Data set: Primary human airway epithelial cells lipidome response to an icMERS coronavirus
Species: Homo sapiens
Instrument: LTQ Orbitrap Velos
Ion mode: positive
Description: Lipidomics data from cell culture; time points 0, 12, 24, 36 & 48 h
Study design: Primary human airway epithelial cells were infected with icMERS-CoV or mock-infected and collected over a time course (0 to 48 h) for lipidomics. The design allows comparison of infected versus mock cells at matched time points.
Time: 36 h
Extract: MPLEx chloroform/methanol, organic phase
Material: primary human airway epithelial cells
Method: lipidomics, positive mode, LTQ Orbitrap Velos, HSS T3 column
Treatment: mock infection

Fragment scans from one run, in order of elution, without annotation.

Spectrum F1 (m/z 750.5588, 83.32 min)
above 60% of base peak:
707.7000 / 732.7289
25-60%:
390.3756 / 665.6067 / 690.8221 / 692.7175 / 733.6243
5-25%:
386.7352 / 609.6594 / 626.7484 / 652.7451 / 689.8290 / 693.5695 / 704.7706 / 708.4716 / 709.6156 / 715.5876 / 742.3876

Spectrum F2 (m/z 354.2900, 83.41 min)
above 60% of base peak:
103.0566
25-60%:
118.1382 / 175.1056 / 337.2913

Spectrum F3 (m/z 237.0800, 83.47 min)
above 60% of base peak:
195.0360
25-60%:
116.9681
5-25%:
237.0831
below 5%:
134.9786

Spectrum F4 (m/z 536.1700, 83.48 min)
above 60% of base peak:
281.0511 / 299.0618 / 476.8701
25-60%:
149.0449 / 415.0364 / 417.8571
5-25%:
167.0553 / 221.0842 / 223.0632 / 239.0947 / 302.9084 / 320.9198 / 341.0179 / 344.9764 / 358.8438 / 359.0289 / 451.8637 / 503.1068

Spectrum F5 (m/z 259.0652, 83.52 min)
above 60% of base peak:
162.1431 / 241.2043
25-60%:
185.0930 / 199.1960 / 217.1562
5-25%:
147.0011 / 155.1013 / 163.0068 / 200.0486 / 201.1352 / 202.1665 / 214.1208 / 216.1097 / 227.2652 / 229.2010 / 231.2069 / 240.1847 / 242.1839

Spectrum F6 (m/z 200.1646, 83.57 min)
above 60% of base peak:
158.0822
25-60%:
140.1026
5-25%:
139.1133 / 182.1208 / 183.1915
below 5%:
125.1549 / 141.0863 / 142.1539

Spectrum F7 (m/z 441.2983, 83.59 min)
above 60% of base peak:
423.3034
25-60%:
357.2605 / 381.2374 / 424.4144
5-25%:
111.0610 / 184.9553 / 213.1313 / 282.2070 / 301.2072 / 315.1703 / 337.2125 / 353.3851 / 359.3680 / 382.3393 / 383.2419 / 399.4036 / 405.4294 / 413.2142

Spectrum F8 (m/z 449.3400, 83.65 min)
above 60% of base peak:
95.0855 / 109.1013 / 123.1170 / 179.0266
25-60%:
101.9425 / 117.1319 / 126.0332 / 131.1082 / 233.7701 / 237.2302 / 250.9802 / 280.0508 / 309.2726 / 345.0381 / 351.9706

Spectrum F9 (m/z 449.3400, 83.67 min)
above 60% of base peak:
431.4999
25-60%:
389.1471
5-25%:
141.1634 / 142.1642 / 179.1104 / 289.3449 / 290.1987 / 291.1239 / 309.2519 / 361.3035 / 364.2357 / 391.3073 / 392.4251 / 407.4288 / 413.3572 / 414.2611 / 432.4138 / 433.0853

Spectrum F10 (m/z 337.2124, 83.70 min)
above 60% of base peak:
319.2362
25-60%:
277.1216
5-25%:
97.1080 / 221.2272 / 235.2775 / 238.1840 / 249.2173 / 265.3058 / 267.2256 / 279.1572 / 291.3294 / 295.1528 / 301.2819 / 309.2451 / 320.2792
below 5%:
178.9892 / 195.0559 / 280.3477

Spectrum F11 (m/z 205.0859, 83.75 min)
above 60% of base peak:
149.0731 / 163.1126
25-60%:
164.0844 / 187.1750
5-25%:
109.0903 / 129.9822 / 135.0512 / 145.1182 / 147.0280 / 161.1608 / 165.0154 / 176.2078
below 5%:
203.1098

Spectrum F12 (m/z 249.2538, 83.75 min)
above 60% of base peak:
132.1382
25-60%:
118.1227
below 5%:
192.1380
